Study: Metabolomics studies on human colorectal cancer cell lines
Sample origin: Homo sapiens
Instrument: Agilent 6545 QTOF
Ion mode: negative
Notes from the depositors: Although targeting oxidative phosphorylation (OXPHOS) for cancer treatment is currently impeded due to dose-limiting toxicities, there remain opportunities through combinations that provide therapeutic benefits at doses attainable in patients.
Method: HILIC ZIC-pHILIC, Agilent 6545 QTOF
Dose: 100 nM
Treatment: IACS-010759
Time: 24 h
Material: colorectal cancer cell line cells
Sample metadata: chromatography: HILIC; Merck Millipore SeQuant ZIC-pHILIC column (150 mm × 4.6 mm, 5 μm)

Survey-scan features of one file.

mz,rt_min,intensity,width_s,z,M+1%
117.019,14.66,5.4e3,22,-,-
111.032,14.66,5.0e3,22,-,-
333.995,14.66,3.5e3,26,-,-
238.025,14.67,4.1e3,22,-,-
240.006,14.67,3.7e3,22,-,-
315.984,14.67,3.4e3,22,-,-
137.049,14.67,3.3e3,22,-,-
85.041,14.68,8.1e3,29,-,-
281.003,14.68,3.4e3,13,-,-
295.105,14.68,3.4e3,16,-,-
238.007,14.69,8.3e3,21,-,-
295.084,14.70,7.0e3,15,-,-
333.013,14.72,2.3e3,22,-,-
309.996,14.72,2.3e3,21,-,-
156.945,14.72,2.1e3,7,-,-
255.035,14.74,2.4e3,20,-,-
242.062,14.74,2.2e3,6,-,-
444.996,14.75,3.3e3,20,-,-
317.982,14.75,2.2e3,25,-,-
233.924,14.76,2.3e3,91,-,-
334.016,14.77,2.4e3,24,-,-
394.998,14.79,4.1e3,45,-,-
308.013,14.79,3.2e3,26,-,-
418.099,14.81,3.7e3,11,-,-
305.045,14.81,2.8e3,34,-,-
151.076,14.82,6.4e3,20,-,-
202.066,14.82,5.1e3,22,-,-
242.041,14.82,3.7e3,20,-,-
405.104,14.82,3.1e3,14,-,-
356.033,14.82,2.8e3,14,-,-
156.949,14.83,2.7e3,7,-,-
383.122,14.84,8.6e3,16,1,22
383.145,14.84,4.1e3,16,-,-
560.900,14.85,5.3e3,4,-,-
101.025,14.85,4.5e3,20,-,-
203.055,14.85,2.8e3,21,-,-
247.451,14.85,2.3e3,7,-,-
218.022,14.85,2.1e3,25,-,-
181.085,14.88,6.9e3,23,1,18
331.001,14.88,2.9e3,42,-,-
